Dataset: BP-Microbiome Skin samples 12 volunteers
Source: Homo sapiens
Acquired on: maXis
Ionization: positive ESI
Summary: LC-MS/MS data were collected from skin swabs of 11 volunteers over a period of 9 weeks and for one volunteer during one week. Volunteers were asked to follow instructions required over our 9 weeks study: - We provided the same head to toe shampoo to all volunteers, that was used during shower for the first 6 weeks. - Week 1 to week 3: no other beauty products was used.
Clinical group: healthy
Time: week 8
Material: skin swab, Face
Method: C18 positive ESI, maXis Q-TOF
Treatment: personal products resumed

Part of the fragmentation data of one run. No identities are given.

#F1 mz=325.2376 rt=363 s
99.0186 ... 84%, 121.1039 ... 52%, 131.0825 ... 40%, 143.1017 ... 47%, 156.0724 ... 51%
165.9212 ... 57%, 171.1236 ... 45%, 173.1345 ... 47%, 211.1738 ... 37%, 216.1076 ... 53%
241.1026 ... 53%, 245.2005 ... 74%, 248.2506 ... 66%, 259.2101 ... 66%, 271.2431 ... 55%
279.1909 ... 37%, 279.2313 ... 58%, 296.3060 ... 58%, 302.0620 ... 34%, 317.0021 ... 81%
323.2121 ... 37%, 325.2390 ... 100%

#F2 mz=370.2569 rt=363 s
76.0360 ... 36%, 99.1195 ... 52%, 107.0688 ... 36%, 109.0609 ... 42%, 119.0865 ... 47%
130.0478 ... 100%, 157.0892 ... 49%, 164.0801 ... 41%, 191.1172 ... 52%, 206.1258 ... 49%
223.1633 ... 38%, 261.1822 ... 49%, 262.2555 ... 44%, 280.2049 ... 45%, 287.1894 ... 42%
289.2244 ... 48%, 305.0997 ... 48%, 318.1747 ... 41%, 335.2231 ... 79%, 337.2240 ... 38%
345.1922 ... 58%, 355.2253 ... 43%

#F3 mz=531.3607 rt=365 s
80.0522 ... 76%, 128.9540 ... 60%, 141.0899 ... 64%, 162.0746 ... 82%, 163.0707 ... 55%
177.1121 ... 71%, 227.1935 ... 60%, 258.0752 ... 65%, 264.2077 ... 58%, 273.2440 ... 59%
277.2081 ... 58%, 305.1935 ... 55%, 319.0264 ... 68%, 376.2546 ... 65%, 417.2514 ... 62%
454.3733 ... 72%, 495.3246 ... 69%, 496.3577 ... 58%, 507.4962 ... 87%, 512.8079 ... 83%
515.0928 ... 68%, 531.3659 ... 100%

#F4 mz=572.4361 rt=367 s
89.0612 ... 44%, 107.0874 ... 50%, 110.1078 ... 54%, 133.0863 ... 40%, 152.1144 ... 39%
193.1178 ... 43%, 207.1347 ... 41%, 220.1653 ... 45%, 322.1982 ... 48%, 333.1988 ... 45%
357.2292 ... 42%, 365.1395 ... 99%, 411.3240 ... 48%, 473.3222 ... 41%, 530.6342 ... 41%
537.2628 ... 45%, 553.6935 ... 43%, 555.4014 ... 41%, 555.4272 ... 71%, 556.4005 ... 47%
556.4380 ... 42%, 572.4383 ... 100%

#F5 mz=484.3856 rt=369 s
121.1084 ... 31%, 133.0817 ... 35%, 134.0881 ... 33%, 140.0687 ... 100%, 141.1561 ... 36%
152.9787 ... 35%, 163.1115 ... 42%, 173.0928 ... 34%, 177.1135 ... 37%, 237.1496 ... 35%
257.2011 ... 35%, 258.1329 ... 48%, 287.1627 ... 36%, 313.2723 ... 35%, 331.1880 ... 35%
427.1077 ... 34%, 430.2853 ... 31%, 447.3148 ... 39%, 449.3282 ... 31%, 467.3572 ... 67%
468.3702 ... 34%, 484.3866 ... 40%

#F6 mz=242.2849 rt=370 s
157.0301 ... 4%, 169.1738 ... 37%, 202.9361 ... 4%, 213.9447 ... 38%, 242.2873 ... 100%

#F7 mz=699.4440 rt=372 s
107.0874 ... 42%, 111.0778 ... 44%, 125.8643 ... 42%, 131.0871 ... 41%, 165.1336 ... 43%
177.1096 ... 43%, 211.1711 ... 42%, 217.1435 ... 43%, 233.0742 ... 55%, 248.1105 ... 40%
263.1652 ... 54%, 321.2390 ... 57%, 323.9382 ... 41%, 357.0526 ... 42%, 360.8717 ... 43%
365.1326 ... 40%, 383.1032 ... 54%, 547.2942 ... 44%, 600.4518 ... 46%, 680.4246 ... 60%
697.3940 ... 54%, 699.4478 ... 100%

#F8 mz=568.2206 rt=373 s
105.0314 ... 26%, 137.0670 ... 14%, 141.0899 ... 15%, 147.1104 ... 16%, 149.0605 ... 100%
150.0618 ... 25%, 193.0873 ... 22%, 213.1952 ... 14%, 227.2026 ... 13%, 287.1761 ... 17%
305.8434 ... 15%, 320.2171 ... 14%, 341.1063 ... 56%, 342.1080 ... 26%, 373.2224 ... 13%
443.1758 ... 13%, 454.8227 ... 18%, 513.2493 ... 19%, 515.3547 ... 13%, 547.4662 ... 17%
551.1889 ... 15%, 565.2887 ... 19%

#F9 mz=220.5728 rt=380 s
80.9476 ... 27%, 87.0428 ... 20%, 105.0316 ... 31%, 153.9810 ... 14%, 158.9692 ... 2%
163.0759 ... 23%, 179.0052 ... 24%, 197.0186 ... 11%, 201.0177 ... 15%, 203.1258 ... 16%
203.1655 ... 17%, 209.0665 ... 100%, 210.0258 ... 12%, 215.0280 ... 31%, 218.0407 ... 24%
218.0730 ... 25%

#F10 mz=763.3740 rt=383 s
131.0757 ... 41%, 133.0829 ... 37%, 145.0920 ... 39%, 162.1380 ... 44%, 203.1400 ... 42%
221.0541 ... 38%, 279.8391 ... 42%, 305.1936 ... 37%, 314.2194 ... 43%, 349.2077 ... 38%
357.1990 ... 37%, 359.2647 ... 38%, 365.1337 ... 90%, 421.2302 ... 100%, 433.1145 ... 39%
469.3343 ... 45%, 471.3304 ... 42%, 481.2349 ... 39%, 492.2872 ... 35%, 651.5349 ... 39%
729.4953 ... 36%, 763.3785 ... 46%

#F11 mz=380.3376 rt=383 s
105.0319 ... 46%, 123.0875 ... 84%, 127.9065 ... 57%, 165.0518 ... 68%, 185.1028 ... 79%
223.1665 ... 64%, 231.1963 ... 32%, 233.1804 ... 66%, 235.1699 ... 49%, 242.1627 ... 63%
251.1697 ... 64%, 255.0948 ... 59%, 301.2060 ... 49%, 328.2315 ... 53%, 339.1508 ... 39%
346.8195 ... 68%, 359.1743 ... 74%, 361.2872 ... 49%, 363.3102 ... 100%, 364.3087 ... 47%
367.6859 ... 66%, 378.2394 ... 46%

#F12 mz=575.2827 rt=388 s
121.0602 ... 8%, 145.1208 ... 9%, 151.0840 ... 7%, 155.0659 ... 8%, 155.1044 ... 9%
167.0345 ... 8%, 177.1149 ... 7%, 195.0648 ... 11%, 201.1447 ... 9%, 239.0842 ... 12%
279.1607 ... 9%, 297.0596 ... 8%, 333.2569 ... 8%, 363.2449 ... 8%, 415.2482 ... 7%
429.1191 ... 9%, 435.4470 ... 9%, 495.4373 ... 9%, 536.8989 ... 9%, 573.3148 ... 8%
573.3781 ... 7%, 575.2852 ... 100%

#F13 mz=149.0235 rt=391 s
80.5046 ... 2%, 149.0221 ... 100%

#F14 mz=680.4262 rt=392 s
81.0657 ... 34%, 89.0571 ... 28%, 117.0949 ... 27%, 133.0887 ... 46%, 159.1221 ... 27%
169.1928 ... 36%, 177.1062 ... 30%, 265.1716 ... 28%, 273.2310 ... 28%, 363.2547 ... 36%
371.2319 ... 43%, 384.2052 ... 28%, 447.2068 ... 27%, 583.4342 ... 55%, 584.4480 ... 28%
600.4721 ... 96%, 601.4736 ... 36%, 661.4724 ... 29%, 677.3523 ... 100%, 678.3465 ... 33%
678.4602 ... 34%, 678.4899 ... 27%

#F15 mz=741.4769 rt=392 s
141.1254 ... 11%, 174.9731 ... 11%, 175.1020 ... 12%, 177.1098 ... 14%, 187.1070 ... 11%
213.2224 ... 15%, 239.1712 ... 13%, 326.2178 ... 11%, 346.2385 ... 12%, 369.0481 ... 12%
462.1356 ... 11%, 492.1859 ... 11%, 515.3774 ... 12%, 526.3110 ... 12%, 615.3351 ... 11%
627.4552 ... 21%, 644.4985 ... 100%, 645.4965 ... 31%, 646.5001 ... 14%, 649.4567 ... 18%
693.3472 ... 12%, 712.9404 ... 12%

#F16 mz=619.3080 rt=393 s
134.0857 ... 30%, 169.1221 ... 28%, 169.1945 ... 27%, 228.1985 ... 40%, 254.0862 ... 26%
299.2564 ... 24%, 338.2654 ... 31%, 356.2079 ... 24%, 359.1178 ... 27%, 365.2922 ... 24%
376.2202 ... 25%, 415.9695 ... 31%, 453.3317 ... 42%, 455.9895 ... 28%, 475.2964 ... 28%
489.8512 ... 33%, 500.3653 ... 22%, 517.4012 ... 29%, 521.1838 ... 22%, 589.0765 ... 32%
603.3715 ... 24%, 619.3104 ... 100%

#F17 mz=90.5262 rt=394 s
79.0204 ... 48%, 88.5254 ... 100%

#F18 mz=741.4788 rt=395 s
109.1025 ... 45%, 149.0602 ... 35%, 177.1122 ... 42%, 178.1217 ... 48%, 196.1212 ... 37%
201.1447 ... 37%, 221.1457 ... 44%, 224.1327 ... 35%, 283.1779 ... 35%, 293.2209 ... 49%
294.1783 ... 44%, 322.1411 ... 36%, 330.2155 ... 49%, 372.3090 ... 38%, 377.2388 ... 38%
401.1949 ... 41%, 556.0396 ... 68%, 644.4962 ... 100%, 644.5513 ... 39%, 649.4156 ... 39%
695.2853 ... 43%, 727.4512 ... 41%

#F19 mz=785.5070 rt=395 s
89.0593 ... 41%, 102.0644 ... 50%, 117.0927 ... 43%, 140.0882 ... 44%, 188.1172 ... 61%
293.1596 ... 49%, 298.7237 ... 41%, 309.1866 ... 48%, 367.2896 ... 43%, 375.3647 ... 43%
399.2462 ... 43%, 416.8660 ... 42%, 441.3282 ... 51%, 449.3829 ... 42%, 579.3562 ... 47%
587.3939 ... 42%, 611.8143 ... 48%, 629.7388 ... 62%, 688.5214 ... 100%, 689.5376 ... 60%
696.7853 ... 42%, 731.4727 ... 46%

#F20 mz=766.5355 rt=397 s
147.0742 ... 70%, 161.0941 ... 73%, 168.1101 ... 90%, 202.1382 ... 72%, 209.1106 ... 66%
247.2032 ... 64%, 291.2292 ... 57%, 321.2068 ... 78%, 326.2141 ... 87%, 338.0277 ... 88%
385.7925 ... 82%, 390.1938 ... 61%, 396.2645 ... 56%, 415.0251 ... 65%, 457.2509 ... 56%
499.3384 ... 63%, 499.7339 ... 88%, 513.8799 ... 85%, 634.6068 ... 100%, 730.4941 ... 61%
745.4528 ... 62%, 763.8177 ... 58%

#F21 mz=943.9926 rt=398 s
127.1095 ... 34%, 238.0165 ... 32%, 239.1250 ... 38%, 273.1815 ... 36%, 283.1242 ... 33%
324.3282 ... 34%, 343.2191 ... 34%, 377.7523 ... 36%, 422.9680 ... 34%, 436.2891 ... 37%
451.2218 ... 37%, 453.3357 ... 34%, 505.3131 ... 36%, 555.7673 ... 43%, 600.7079 ... 38%
756.3858 ... 49%, 761.9617 ... 36%, 825.9622 ... 49%, 847.9714 ... 34%, 879.4308 ... 36%
883.6865 ... 47%, 943.9880 ... 100%

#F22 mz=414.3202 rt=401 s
127.0782 ... 41%, 131.0848 ... 33%, 133.0839 ... 33%, 140.0810 ... 30%, 151.0912 ... 34%
165.0939 ... 32%, 166.0979 ... 31%, 177.1280 ... 38%, 209.1230 ... 39%, 233.0831 ... 31%
271.1551 ... 100%, 272.1624 ... 59%, 283.2642 ... 60%, 297.2715 ... 37%, 345.2255 ... 28%
364.8438 ... 28%, 365.3566 ... 34%, 373.0724 ... 29%, 387.7668 ... 54%, 397.2899 ... 29%
398.2962 ... 30%, 398.4082 ... 55%

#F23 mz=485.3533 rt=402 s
99.1176 ... 46%, 111.0799 ... 43%, 133.0874 ... 100%, 135.1152 ... 61%, 144.0760 ... 41%
166.0878 ... 40%, 168.0818 ... 52%, 177.1097 ... 59%, 188.1050 ... 45%, 199.1310 ... 43%
222.1401 ... 41%, 227.1636 ... 42%, 244.1496 ... 43%, 257.9475 ... 40%, 313.7438 ... 44%
314.2440 ... 55%, 335.7691 ... 54%, 384.2297 ... 87%, 393.7439 ... 41%, 399.8938 ... 46%
408.8722 ... 41%, 477.8416 ... 45%

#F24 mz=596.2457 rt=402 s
87.0447 ... 25%, 94.0887 ... 30%, 105.0328 ... 54%, 133.0827 ... 57%, 149.0605 ... 75%
163.0762 ... 100%, 164.0794 ... 42%, 181.1349 ... 26%, 193.0890 ... 26%, 194.1634 ... 40%
199.0945 ... 27%, 209.1595 ... 29%, 221.1139 ... 45%, 341.1061 ... 35%, 342.1125 ... 28%
371.2816 ... 27%, 399.1490 ... 27%, 453.3358 ... 28%, 460.2016 ... 31%, 463.9449 ... 31%
504.2592 ... 34%, 534.3958 ... 26%

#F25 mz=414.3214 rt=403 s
119.0476 ... 55%, 157.1173 ... 54%, 163.1520 ... 49%, 217.1405 ... 58%, 238.8485 ... 51%
253.1616 ... 37%, 271.1542 ... 100%, 271.1876 ... 51%, 272.1542 ... 41%, 273.1586 ... 44%
283.2658 ... 82%, 297.2308 ... 55%, 297.2823 ... 54%, 333.3040 ... 65%, 359.2119 ... 50%
377.8104 ... 42%, 378.2896 ... 47%, 397.2901 ... 46%, 398.2923 ... 43%, 398.3222 ... 44%
405.0664 ... 40%, 414.3168 ... 40%

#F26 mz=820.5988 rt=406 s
89.0568 ... 25%, 97.1013 ... 15%, 125.0538 ... 17%, 133.0890 ... 45%, 135.1098 ... 16%
138.0650 ... 14%, 144.1119 ... 15%, 157.0825 ... 14%, 177.1110 ... 16%, 220.1330 ... 18%
259.9566 ... 14%, 276.2791 ... 16%, 281.1711 ... 17%, 301.1613 ... 15%, 301.2682 ... 15%
315.1576 ... 16%, 393.2591 ... 14%, 470.3601 ... 15%, 478.2004 ... 16%, 701.3688 ... 14%
773.2753 ... 15%, 820.5967 ... 100%

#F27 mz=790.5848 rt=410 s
89.0611 ... 23%, 99.0780 ... 22%, 127.0737 ... 20%, 131.0643 ... 22%, 133.0860 ... 49%
166.0647 ... 25%, 177.1180 ... 24%, 205.1560 ... 21%, 249.1731 ... 19%, 275.2061 ... 20%
315.1962 ... 25%, 371.2050 ... 22%, 433.1268 ... 19%, 435.2684 ... 19%, 491.2996 ... 19%
605.3554 ... 21%, 617.4226 ... 19%, 646.0358 ... 20%, 773.5670 ... 28%, 784.7712 ... 25%
788.8585 ... 20%, 790.5861 ... 100%

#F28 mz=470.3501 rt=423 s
102.0664 ... 33%, 133.0842 ... 49%, 147.1201 ... 40%, 161.0993 ... 34%, 164.1031 ... 41%
166.0878 ... 37%, 173.1085 ... 35%, 177.1202 ... 34%, 270.2065 ... 33%, 279.2144 ... 35%
287.6851 ... 39%, 333.1879 ... 35%, 343.2599 ... 41%, 362.7219 ... 57%, 370.7303 ... 37%
421.3713 ... 42%, 453.8252 ... 34%, 461.8326 ... 100%, 462.3364 ... 71%, 464.3123 ... 71%
464.8068 ... 35%, 468.3831 ... 34%

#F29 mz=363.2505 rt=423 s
90.9756 ... 34%, 97.0993 ... 34%, 163.0759 ... 23%, 165.0774 ... 30%, 172.1317 ... 21%
181.1056 ... 20%, 202.9361 ... 29%, 206.1346 ... 29%, 207.1776 ... 26%, 225.1159 ... 33%
231.2084 ... 28%, 250.0840 ... 21%, 263.2298 ... 26%, 279.1646 ... 24%, 299.2565 ... 27%
300.2753 ... 24%, 301.1888 ... 38%, 310.2571 ... 29%, 327.1952 ... 23%, 328.3217 ... 31%
347.3179 ... 24%, 363.2467 ... 100%

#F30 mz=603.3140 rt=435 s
96.9250 ... 11%, 117.0883 ... 12%, 118.0756 ... 9%, 133.0852 ... 18%, 163.0808 ... 11%
177.0618 ... 11%, 177.1128 ... 11%, 193.0955 ... 10%, 213.0093 ... 11%, 250.8829 ... 11%
295.6869 ... 10%, 297.0764 ... 12%, 328.1988 ... 9%, 436.3180 ... 10%, 473.3303 ... 10%
481.2607 ... 12%, 483.3676 ... 10%, 485.1367 ... 11%, 493.2973 ... 13%, 497.0885 ... 9%
594.9139 ... 11%, 603.3115 ... 100%
